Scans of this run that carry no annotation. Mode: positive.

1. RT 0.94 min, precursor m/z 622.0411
[393.983; 52 | 475.999; 119 | 477.993; 64 | 540.015; 141 | 558.025; 57 | 622.039; 999]

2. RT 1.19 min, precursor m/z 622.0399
[393.982; 48 | 413.983; 48 | 476.008; 52 | 540.014; 115 | 558.022; 54 | 622.042; 999]

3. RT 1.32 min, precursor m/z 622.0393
[351.967; 43 | 476.000; 55 | 540.013; 128 | 558.023; 126 | 622.042; 999]

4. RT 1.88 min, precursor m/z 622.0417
[393.971; 75 | 478.003; 55 | 540.013; 134 | 558.028; 59 | 622.041; 999]

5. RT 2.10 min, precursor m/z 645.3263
[241.079; 121 | 245.084; 32 | 247.094; 35 | 259.091; 167 | 260.094; 33 | 277.101; 110 | 425.191; 58 | 441.187; 94 | 442.192; 41 | 443.205; 999 | 444.206; 244 | 445.212; 33]

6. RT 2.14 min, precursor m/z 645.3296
[241.079; 107 | 242.083; 21 | 259.091; 172 | 277.101; 123 | 425.196; 40 | 441.187; 48 | 443.203; 999 | 444.208; 236 | 445.211; 39]

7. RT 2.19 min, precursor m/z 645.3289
[241.079; 125 | 259.090; 120 | 277.101; 107 | 278.104; 26 | 425.194; 24 | 441.188; 32 | 443.204; 999 | 444.207; 195 | 445.209; 32]

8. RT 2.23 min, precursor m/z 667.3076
[259.032; 179 | 447.180; 51 | 461.179; 86 | 462.178; 67 | 463.171; 246 | 464.180; 78 | 465.189; 999 | 466.186; 217 | 467.184; 51]

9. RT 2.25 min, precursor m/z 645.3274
[241.077; 101 | 242.079; 34 | 247.095; 21 | 259.092; 168 | 277.101; 140 | 425.192; 43 | 426.193; 21 | 443.204; 999 | 444.207; 309 | 445.210; 41]

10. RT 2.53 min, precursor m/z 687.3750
[255.096; 148 | 273.108; 175 | 291.118; 131 | 453.223; 27 | 471.237; 999 | 472.240; 234 | 473.240; 36]

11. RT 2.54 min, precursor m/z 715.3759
[261.113; 999 | 262.120; 99 | 479.231; 49 | 499.235; 711 | 500.239; 162 | 501.232; 68]

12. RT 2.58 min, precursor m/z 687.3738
[255.096; 137 | 273.108; 194 | 274.108; 25 | 291.118; 110 | 453.227; 34 | 471.236; 999 | 472.239; 246 | 473.238; 42]

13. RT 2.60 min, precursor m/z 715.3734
[239.128; 27 | 261.113; 999 | 262.116; 141 | 471.240; 34 | 479.227; 56 | 480.223; 24 | 497.210; 23 | 499.234; 839 | 500.239; 169 | 501.223; 33]

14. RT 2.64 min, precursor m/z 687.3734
[255.096; 176 | 256.102; 26 | 261.110; 34 | 273.107; 212 | 274.107; 25 | 291.117; 175 | 453.223; 40 | 471.235; 999 | 472.237; 285 | 473.235; 43]

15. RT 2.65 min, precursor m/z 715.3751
[261.112; 999 | 262.115; 152 | 471.240; 41 | 499.234; 600 | 500.238; 206 | 501.226; 40]

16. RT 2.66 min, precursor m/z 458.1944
[239.130; 999 | 240.133; 122 | 329.074; 42 | 351.096; 21 | 458.188; 115]

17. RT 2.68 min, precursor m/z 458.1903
[235.074; 36 | 239.128; 999 | 240.132; 154 | 241.053; 61 | 259.070; 69 | 263.076; 120 | 281.087; 72 | 291.074; 96 | 305.089; 51 | 309.084; 49 | 310.079; 38 | 313.076; 46 | 329.073; 179 | 330.076; 53 | 333.083; 46 | 341.107; 37 | 351.095; 105 | 369.100; 137 | 370.107; 46 | 458.192; 646]

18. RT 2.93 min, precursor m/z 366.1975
[246.152; 67 | 264.162; 999 | 265.163; 116 | 268.127; 101 | 292.162; 141 | 304.191; 71 | 348.186; 156 | 349.189; 48 | 366.196; 857]

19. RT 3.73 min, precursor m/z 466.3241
[159.115; 37 | 199.148; 64 | 209.133; 61 | 211.149; 50 | 213.165; 110 | 225.165; 79 | 227.155; 54 | 241.197; 51 | 251.191; 34 | 277.202; 33 | 293.232; 34 | 295.241; 103 | 318.218; 44 | 319.249; 314 | 320.252; 105 | 337.260; 665 | 338.264; 175 | 355.274; 35 | 412.293; 999 | 413.294; 398 | 414.297; 42 | 430.300; 88]

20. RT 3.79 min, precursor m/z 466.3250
[183.115; 41 | 209.134; 50 | 211.148; 72 | 213.165; 80 | 227.155; 122 | 237.167; 37 | 281.201; 41 | 293.232; 47 | 295.244; 67 | 319.247; 340 | 320.251; 66 | 337.258; 771 | 338.260; 166 | 412.292; 999 | 413.296; 231 | 414.302; 49 | 430.302; 94]

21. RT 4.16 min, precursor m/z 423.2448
[207.105; 10 | 225.114; 42 | 226.123; 8 | 239.129; 300 | 240.137; 42 | 241.128; 8 | 379.255; 25 | 423.244; 999]

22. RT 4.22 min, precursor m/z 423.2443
[207.097; 20 | 223.096; 34 | 225.114; 77 | 226.120; 15 | 239.130; 297 | 240.136; 53 | 379.255; 21 | 421.230; 67 | 423.243; 999]

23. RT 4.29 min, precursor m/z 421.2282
[223.097; 398 | 224.103; 51 | 239.126; 78 | 421.228; 999]

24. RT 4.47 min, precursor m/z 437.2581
[225.114; 66 | 239.130; 310 | 437.257; 999]

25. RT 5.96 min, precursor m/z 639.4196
[443.250; 59 | 636.390; 57 | 639.419; 999]

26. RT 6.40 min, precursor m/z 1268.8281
[443.249; 856 | 444.253; 218 | 445.254; 33 | 627.397; 37 | 645.411; 999 | 646.414; 423 | 647.414; 100]

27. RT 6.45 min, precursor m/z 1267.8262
[443.249; 763 | 444.254; 232 | 445.257; 32 | 627.401; 25 | 643.396; 22 | 645.408; 999 | 646.412; 381 | 647.415; 87]

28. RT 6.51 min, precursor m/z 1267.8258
[443.249; 766 | 444.252; 202 | 445.255; 30 | 643.390; 28 | 645.409; 999 | 646.412; 354 | 647.417; 51]

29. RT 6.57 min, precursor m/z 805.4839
[239.132; 63 | 405.234; 119 | 406.234; 29 | 423.242; 218 | 589.344; 62 | 590.340; 30 | 607.348; 49 | 621.369; 104 | 622.388; 37 | 805.484; 999]

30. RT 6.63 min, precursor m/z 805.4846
[239.130; 43 | 405.233; 119 | 406.242; 32 | 423.243; 206 | 424.242; 84 | 589.350; 71 | 590.343; 25 | 607.359; 39 | 621.376; 68 | 622.372; 27 | 803.463; 41 | 805.485; 999]

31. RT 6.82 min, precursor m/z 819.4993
[239.128; 35 | 240.141; 10 | 405.232; 35 | 406.243; 10 | 419.249; 76 | 420.253; 24 | 423.242; 156 | 424.246; 63 | 425.247; 13 | 437.257; 62 | 438.255; 17 | 603.359; 51 | 604.363; 20 | 621.374; 126 | 622.372; 34 | 623.382; 11 | 635.393; 21 | 636.391; 13 | 819.502; 999]

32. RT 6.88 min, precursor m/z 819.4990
[239.128; 46 | 405.234; 43 | 406.237; 17 | 419.248; 59 | 420.250; 11 | 423.244; 153 | 424.250; 40 | 437.258; 77 | 438.261; 14 | 603.358; 45 | 621.375; 99 | 622.376; 35 | 623.381; 12 | 635.386; 26 | 817.491; 15 | 819.500; 999]

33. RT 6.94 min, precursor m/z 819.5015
[239.129; 66 | 405.237; 111 | 419.248; 84 | 420.249; 35 | 423.243; 165 | 437.261; 127 | 438.267; 45 | 603.359; 72 | 604.365; 39 | 621.373; 59 | 622.377; 40 | 635.394; 48 | 817.489; 83 | 819.503; 999]

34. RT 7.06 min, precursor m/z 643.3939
[287.198; 28 | 327.197; 36 | 383.225; 25 | 443.250; 567 | 444.250; 133 | 485.260; 87 | 517.282; 62 | 571.330; 37 | 572.340; 32 | 625.388; 32 | 643.392; 999]

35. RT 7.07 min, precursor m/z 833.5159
[239.130; 52 | 405.237; 12 | 419.249; 83 | 420.250; 24 | 423.241; 26 | 433.263; 18 | 437.257; 199 | 438.262; 35 | 439.257; 11 | 617.373; 80 | 618.380; 18 | 621.370; 14 | 635.389; 106 | 636.400; 32 | 637.406; 12 | 833.517; 999]

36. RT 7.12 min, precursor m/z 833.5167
[239.131; 55 | 419.249; 130 | 420.254; 30 | 423.242; 20 | 437.260; 189 | 438.262; 65 | 617.379; 44 | 618.384; 19 | 635.390; 141 | 636.392; 55 | 637.397; 17 | 833.516; 999]

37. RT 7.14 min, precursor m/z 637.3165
[239.051; 24 | 337.031; 382 | 338.035; 36 | 393.094; 289 | 394.100; 39 | 469.123; 63 | 525.189; 265 | 526.193; 65 | 581.254; 999 | 582.255; 304 | 583.257; 58 | 637.316; 289]

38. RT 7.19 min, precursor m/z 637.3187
[239.050; 25 | 337.031; 398 | 338.035; 41 | 393.095; 261 | 394.100; 47 | 469.126; 69 | 525.189; 273 | 526.195; 83 | 581.255; 999 | 582.256; 384 | 583.261; 66 | 637.318; 314]

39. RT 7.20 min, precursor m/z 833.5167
[419.247; 211 | 420.263; 42 | 437.257; 235 | 438.258; 67 | 617.376; 91 | 618.392; 46 | 635.386; 168 | 636.393; 72 | 659.301; 115 | 660.298; 50 | 833.518; 999]

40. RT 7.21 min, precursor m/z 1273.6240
[393.094; 29 | 525.190; 80 | 581.255; 495 | 582.256; 140 | 583.255; 25 | 637.317; 999 | 638.321; 287 | 639.323; 56]

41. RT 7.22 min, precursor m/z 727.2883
[427.251; 121 | 659.297; 999 | 660.304; 427 | 661.306; 104 | 727.282; 47]

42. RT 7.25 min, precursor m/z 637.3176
[227.052; 37 | 239.051; 54 | 295.125; 21 | 337.030; 336 | 338.033; 65 | 355.041; 29 | 393.097; 289 | 394.101; 37 | 469.122; 69 | 525.190; 247 | 526.193; 60 | 527.206; 22 | 581.253; 999 | 582.255; 305 | 583.258; 68 | 635.442; 21 | 637.316; 252]

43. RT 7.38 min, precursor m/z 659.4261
[301.217; 21 | 327.202; 23 | 443.248; 999 | 444.254; 224 | 445.258; 41 | 641.403; 25 | 659.424; 434]

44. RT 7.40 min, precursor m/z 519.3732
[517.379; 42 | 519.374; 999]

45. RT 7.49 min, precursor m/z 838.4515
[411.218; 33 | 443.249; 999 | 444.252; 258 | 445.258; 46 | 609.389; 20 | 627.396; 31 | 806.427; 28 | 838.452; 734]

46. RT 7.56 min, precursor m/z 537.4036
[534.393; 36 | 537.406; 999]

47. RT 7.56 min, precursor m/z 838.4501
[234.041; 23 | 400.189; 21 | 411.221; 31 | 443.249; 999 | 444.254; 235 | 445.253; 47 | 555.338; 21 | 838.452; 632]

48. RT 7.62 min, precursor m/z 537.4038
[535.379; 19 | 537.405; 999]

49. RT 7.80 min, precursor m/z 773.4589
[391.218; 77 | 392.222; 15 | 405.235; 60 | 406.235; 14 | 575.331; 34 | 576.338; 11 | 589.344; 62 | 590.348; 24 | 773.458; 999]

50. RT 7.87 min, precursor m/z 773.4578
[207.102; 8 | 391.216; 78 | 392.220; 27 | 405.236; 63 | 406.237; 14 | 575.327; 33 | 576.323; 11 | 589.340; 66 | 590.350; 16 | 773.458; 999]

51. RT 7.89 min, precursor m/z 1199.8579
[537.404; 999 | 538.407; 354 | 539.401; 88 | 685.444; 240 | 686.449; 149 | 687.450; 38]

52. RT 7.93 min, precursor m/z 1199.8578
[537.404; 999 | 538.408; 310 | 539.405; 66 | 540.406; 21 | 685.448; 252 | 686.452; 99 | 687.454; 28]

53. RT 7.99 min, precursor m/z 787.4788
[405.236; 95 | 406.236; 27 | 589.347; 49 | 590.349; 16 | 603.364; 32 | 604.365; 13 | 787.482; 999]

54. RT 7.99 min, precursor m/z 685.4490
[685.450; 999]

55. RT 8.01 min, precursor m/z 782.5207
[167.104; 83 | 181.121; 112 | 185.117; 124 | 199.134; 229 | 200.140; 30 | 207.103; 34 | 221.117; 32 | 365.240; 87 | 366.244; 29 | 369.237; 121 | 383.251; 472 | 384.254; 85 | 391.214; 63 | 405.233; 999 | 406.237; 75 | 419.250; 43 | 567.367; 35 | 589.343; 370 | 590.346; 52 | 603.363; 269 | 604.367; 39 | 782.519; 312]

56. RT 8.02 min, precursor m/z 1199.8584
[537.403; 999 | 538.407; 327 | 539.406; 92 | 685.445; 225 | 686.451; 104 | 687.451; 25]

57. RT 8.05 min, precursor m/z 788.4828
[207.101; 7 | 221.118; 11 | 391.217; 12 | 405.235; 215 | 406.235; 52 | 407.238; 7 | 419.248; 13 | 589.347; 112 | 590.349; 28 | 591.351; 6 | 603.363; 78 | 604.365; 22 | 788.482; 999]

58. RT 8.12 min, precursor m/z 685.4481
[685.448; 999]

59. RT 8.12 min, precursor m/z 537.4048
[369.224; 9 | 495.307; 7 | 537.405; 999]

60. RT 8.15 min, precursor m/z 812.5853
[150.125; 999 | 151.128; 244 | 423.373; 52 | 685.441; 108]

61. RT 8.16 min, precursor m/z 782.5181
[167.107; 175 | 199.133; 332 | 383.251; 603 | 384.257; 232 | 391.221; 172 | 393.313; 498 | 405.233; 999 | 413.273; 383 | 589.346; 429 | 603.366; 321 | 782.516; 267]

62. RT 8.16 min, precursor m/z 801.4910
[136.108; 25 | 405.229; 95 | 406.235; 31 | 413.274; 61 | 419.246; 93 | 420.254; 47 | 603.363; 75 | 604.371; 53 | 617.378; 24 | 685.439; 23 | 799.476; 52 | 801.492; 999]

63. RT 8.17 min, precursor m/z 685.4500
[685.449; 999]

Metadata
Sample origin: Actinobacteria
Study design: Marine actinobacteria were studied for the effect of light versus dark on their metabolite profiles.
Title: Light and dark on marine actinobacteria
Repository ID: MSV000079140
